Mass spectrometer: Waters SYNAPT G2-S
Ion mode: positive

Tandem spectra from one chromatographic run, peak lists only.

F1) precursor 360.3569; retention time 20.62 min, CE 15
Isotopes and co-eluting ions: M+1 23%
360.3558 [1000] 268.2954 [412] 91.0531 [160]
269.2983 [85] 81.0337 [17]

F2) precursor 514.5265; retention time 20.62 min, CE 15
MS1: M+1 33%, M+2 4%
514.5248 [1000] 422.4635 [358] 240.2645 [217]
423.4716 [68] 241.2673 [62] 423.4606 [39]
424.4724 [33] 212.2324 [22] 347.1559 [15]
330.1199 [15] 388.7520 [14] 370.0497 [14]
254.0898 [13] 81.0683 [12] 91.0530 [12]
206.0940 [11] 346.1425 [11] 421.2360 [11]

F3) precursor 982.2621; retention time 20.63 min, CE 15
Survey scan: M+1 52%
281.0471 [1000] 982.2722 [712] 429.0805 [651]
357.0617 [561] 430.0837 [516] 355.0669 [452]
221.0789 [408] 982.2508 [400] 282.0437 [349]
504.0971 [341] 341.0131 [338] 266.9966 [333]
417.0260 [290] 282.0496 [258] 283.0412 [201]
207.0294 [188] 73.0460 [180] 503.1021 [176]

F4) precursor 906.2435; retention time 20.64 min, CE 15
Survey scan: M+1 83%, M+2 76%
341.0132 [1000] 221.0808 [960] 429.0821 [838]
281.0459 [794] 355.0656 [693] 266.9928 [423]
430.0867 [408] 342.0114 [370] 356.0658 [341]
207.0280 [330] 906.2525 [303] 906.2350 [244]
73.0464 [214] 357.0623 [187] 415.0317 [169]
431.0776 [164] 343.0060 [134] 400.9779 [131]

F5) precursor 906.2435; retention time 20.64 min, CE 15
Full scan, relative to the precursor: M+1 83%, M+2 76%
341.0126 [1000] 429.0808 [984] 355.0655 [965]
221.0805 [767] 281.0471 [751] 906.2462 [471]
356.0618 [460] 430.0842 [297] 147.0622 [292]
342.0125 [290] 906.2308 [268] 266.9923 [255]
207.0303 [181] 282.0461 [181] 415.0297 [174]
222.0849 [158] 357.0586 [146] 678.6572 [135]

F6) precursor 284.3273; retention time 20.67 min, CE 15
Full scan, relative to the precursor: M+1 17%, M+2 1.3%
284.3275 [1000] 268.2958 [126] 82.8738 [113]
214.0711 [98] 219.0998 [96] 111.9803 [94]
250.9608 [86] 275.7378 [77] 93.8816 [73]
111.9410 [73] 126.8700 [71] 202.9465 [71]
219.9279 [68] 135.8300 [64] 84.0477 [62]
230.8326 [62] 182.8341 [58] 217.9119 [56]

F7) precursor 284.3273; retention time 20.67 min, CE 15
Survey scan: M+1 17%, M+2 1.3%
284.3304 [1000] 284.3239 [845] 241.0667 [193]
157.0493 [164] 266.9933 [142] 54.0528 [139]
174.1234 [124] 114.9518 [120] 178.9616 [106]
237.1889 [98] 139.9633 [91] 204.0783 [84]
147.1182 [80] 222.9898 [73] 250.9906 [73]
171.0753 [69] 254.9372 [69] 276.9151 [69]

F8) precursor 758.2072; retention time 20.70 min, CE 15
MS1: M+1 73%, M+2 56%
281.0463 [1000] 341.0121 [427] 758.2053 [283]
147.0632 [254] 282.0483 [242] 221.0797 [236]
415.0301 [188] 355.0651 [186] 342.0138 [177]
429.0840 [165] 73.0458 [162] 326.9612 [157]
503.0981 [125] 416.0314 [116] 207.0286 [113]
266.9953 [105] 283.0432 [96] 327.9602 [89]

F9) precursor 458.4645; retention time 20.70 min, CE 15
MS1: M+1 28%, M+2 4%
458.4659 [1000] 366.4037 [462] 367.4084 [161]
212.2337 [147] 198.2176 [81] 91.0535 [36]
198.2224 [35] 58.0640 [32] 59.0676 [29]
383.4154 [28] 287.2552 [27] 212.2146 [25]
277.0718 [25] 337.1036 [22] 184.0744 [19]
368.4190 [19] 213.2334 [19] 226.0720 [19]

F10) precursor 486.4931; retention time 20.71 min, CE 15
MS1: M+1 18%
486.4936 [1000] 394.4312 [659] 212.2342 [151]
395.4348 [106] 401.7800 [64] 395.4455 [48]
240.2687 [42] 58.0657 [38] 198.2206 [38]
226.2449 [33] 241.2650 [32] 85.0991 [30]
209.1142 [30] 484.9667 [30] 396.4385 [25]
173.0309 [22] 178.0166 [20]

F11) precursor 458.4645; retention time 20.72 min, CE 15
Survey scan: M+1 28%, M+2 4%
458.4639 [1000] 366.4028 [664] 212.2343 [374]
367.4046 [120] 58.0646 [43] 213.2352 [35]
343.2331 [30] 445.8452 [26] 427.3336 [23]
101.0549 [21]

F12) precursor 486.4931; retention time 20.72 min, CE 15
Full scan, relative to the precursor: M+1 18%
486.4943 [1000] 394.4345 [612] 395.4391 [221]
240.2621 [202] 481.7485 [75] 212.2349 [44]
391.1660 [35] 396.4388 [30] 112.8955 [28]
395.9713 [26] 446.0165 [25] 128.0680 [24]
232.1239 [24] 396.2729 [23] 241.2718 [22]
226.2463 [19]

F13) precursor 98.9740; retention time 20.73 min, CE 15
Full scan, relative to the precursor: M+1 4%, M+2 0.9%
56.9941 [1000] 55.0730 [544] 79.0218 [406]
81.9729 [396] 79.1014 [368] 54.0125 [338]
75.9225 [309] 53.9564 [273] 86.0898 [235]
63.0314 [232]

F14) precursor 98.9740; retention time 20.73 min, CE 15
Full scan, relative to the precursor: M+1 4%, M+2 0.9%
74.2335 [1000]

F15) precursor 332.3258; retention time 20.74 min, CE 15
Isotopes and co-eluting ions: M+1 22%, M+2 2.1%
332.3257 [1000] 240.2648 [569] 91.0532 [203]
241.2674 [99]

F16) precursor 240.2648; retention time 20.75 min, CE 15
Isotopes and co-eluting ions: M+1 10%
240.2675 [1000] 240.2623 [285] 98.9744 [217]
225.1577 [212] 141.9670 [193] 121.0969 [101]
225.0717 [101] 174.0930 [100] 50.9197 [91]
173.9545 [87] 94.0637 [85]

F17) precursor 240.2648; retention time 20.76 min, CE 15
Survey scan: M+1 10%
240.2638 [1000] 98.9752 [95] 181.1652 [77]
198.1224 [64] 81.0435 [58] 191.0016 [42]
158.9725 [38] 191.9994 [31] 91.0291 [27]
105.0551 [27] 107.0236 [27] 160.9836 [27]
172.0026 [27] 214.8053 [27]

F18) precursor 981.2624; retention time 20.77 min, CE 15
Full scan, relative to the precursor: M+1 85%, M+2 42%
281.0472 [1000] 341.0114 [548] 355.0663 [540]
221.0806 [413] 981.2527 [359] 282.0475 [292]
429.0832 [209] 503.1021 [205] 207.0276 [201]
283.0451 [199] 147.0632 [193] 356.0657 [176]
266.9959 [173] 430.0760 [139] 431.0807 [131]
505.0959 [111] 342.0115 [110] 513.9862 [98]

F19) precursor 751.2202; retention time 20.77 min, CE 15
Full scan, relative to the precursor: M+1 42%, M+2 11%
681.6298 [1000] 584.1519 [829] 698.9857 [780]
620.7119 [756] 427.2612 [707] 434.2881 [658]
547.2956 [658] 406.3799 [634] 536.2300 [634]
659.9078 [585] 228.1968 [561] 554.9045 [561]
616.2163 [561] 351.8504 [536] 373.1243 [536]
727.5574 [536] 108.0266 [512] 385.9866 [488]

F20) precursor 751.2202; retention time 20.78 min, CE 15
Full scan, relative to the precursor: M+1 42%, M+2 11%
751.2124 [1000] 712.7534 [652] 735.1548 [624]
377.7284 [539] 636.3004 [482] 112.8945 [397]
331.7104 [369] 215.1263 [355] 699.7767 [326]
321.6825 [312] 480.7802 [312] 368.6844 [298]
95.0844 [284] 666.9628 [284] 321.7314 [255]
568.5135 [255] 716.6681 [255] 738.1183 [241]

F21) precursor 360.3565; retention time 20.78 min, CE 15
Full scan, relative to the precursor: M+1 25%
360.3562 [1000] 268.2960 [397] 91.0530 [158]
269.2985 [69] 92.0544 [17] 272.0140 [12]
119.0836 [12]

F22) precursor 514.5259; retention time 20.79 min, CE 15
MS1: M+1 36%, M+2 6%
514.5266 [1000] 422.4648 [399] 240.2649 [219]
423.4682 [167] 424.4715 [47] 268.2899 [17]
268.2949 [17] 468.0508 [15] 254.0904 [14]
266.2457 [14] 91.0540 [13] 510.7747 [13]

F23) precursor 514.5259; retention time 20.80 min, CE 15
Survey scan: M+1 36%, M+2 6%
514.5269 [1000] 422.4643 [468] 240.2648 [303]
423.4697 [94] 241.2681 [67] 423.1704 [23]
422.2013 [19] 212.2316 [17] 424.4716 [17]
512.2826 [15] 479.9384 [14] 439.8910 [14]

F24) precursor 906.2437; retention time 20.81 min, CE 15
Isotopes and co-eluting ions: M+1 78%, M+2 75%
355.0639 [1000] 429.0822 [898] 341.0109 [830]
906.2388 [800] 221.0809 [726] 207.0286 [520]
342.0126 [342] 430.0799 [299] 356.0638 [284]
221.0765 [277] 281.0464 [241] 357.0605 [240]
266.9969 [207] 73.0461 [185] 343.0072 [173]
400.9800 [160] 431.0754 [156] 266.9919 [151]

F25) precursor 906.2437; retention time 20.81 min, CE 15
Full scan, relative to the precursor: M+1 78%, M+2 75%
355.0636 [1000] 341.0143 [711] 429.0810 [613]
281.0460 [571] 221.0814 [460] 207.0293 [337]
430.0833 [237] 906.2510 [223] 266.9943 [209]
147.0635 [177] 906.2332 [176] 282.0481 [167]
357.0696 [134] 357.0591 [127] 73.0461 [117]
356.0714 [116] 342.0119 [107] 431.0782 [105]

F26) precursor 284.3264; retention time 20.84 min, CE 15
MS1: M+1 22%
284.3263 [1000] 138.0526 [222] 139.0740 [185]
209.8378 [185] 214.0340 [163] 204.9989 [153]
280.8508 [131] 101.8819 [123] 267.0930 [123]
68.0357 [120] 185.8135 [113] 142.9091 [109]
273.8800 [105] 249.3053 [94] 73.0426 [91]
94.1169 [87] 195.1506 [87] 107.9535 [83]

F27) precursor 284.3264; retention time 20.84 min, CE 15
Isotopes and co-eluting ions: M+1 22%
284.3240 [1000] 148.1104 [98] 242.9948 [95]
240.2303 [79] 167.0881 [74] 241.1088 [71]
67.8867 [57] 127.1089 [55] 241.0680 [55]
254.0640 [52] 239.1648 [50] 178.9715 [46]
271.1962 [43] 251.9849 [40] 120.1620 [36]
178.9638 [36] 225.0305 [36] 268.2981 [36]

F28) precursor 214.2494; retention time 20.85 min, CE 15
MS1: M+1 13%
214.2495 [1000] 61.9146 [254] 208.8580 [228]
80.0078 [152] 125.0028 [138] 93.0680 [134]
146.0713 [129] 53.9435 [125] 97.9439 [125]
196.1065 [116] 111.8866 [107] 112.9212 [107]
208.1604 [107] 196.1819 [103] 150.8969 [102]
119.1193 [98] 124.0474 [94] 64.9430 [89]

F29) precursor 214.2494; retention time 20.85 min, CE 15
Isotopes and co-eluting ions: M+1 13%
81.1123 [1000] 136.0862 [737] 142.0473 [666]
78.9834 [491] 95.0602 [403] 98.9900 [403]
60.9969 [386] 107.0538 [350] 175.0662 [296]
171.9010 [246]

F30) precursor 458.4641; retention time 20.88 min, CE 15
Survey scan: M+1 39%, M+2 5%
458.4652 [1000] 366.4028 [467] 367.4060 [158]
212.2312 [85] 212.2390 [52] 91.0520 [47]
347.6793 [26] 442.9297 [23] 186.8276 [22]
214.2427 [21] 292.2280 [21] 415.1696 [20]
198.2186 [19] 335.8108 [18] 443.0092 [17]
193.0718 [17] 291.2206 [17] 332.6842 [16]
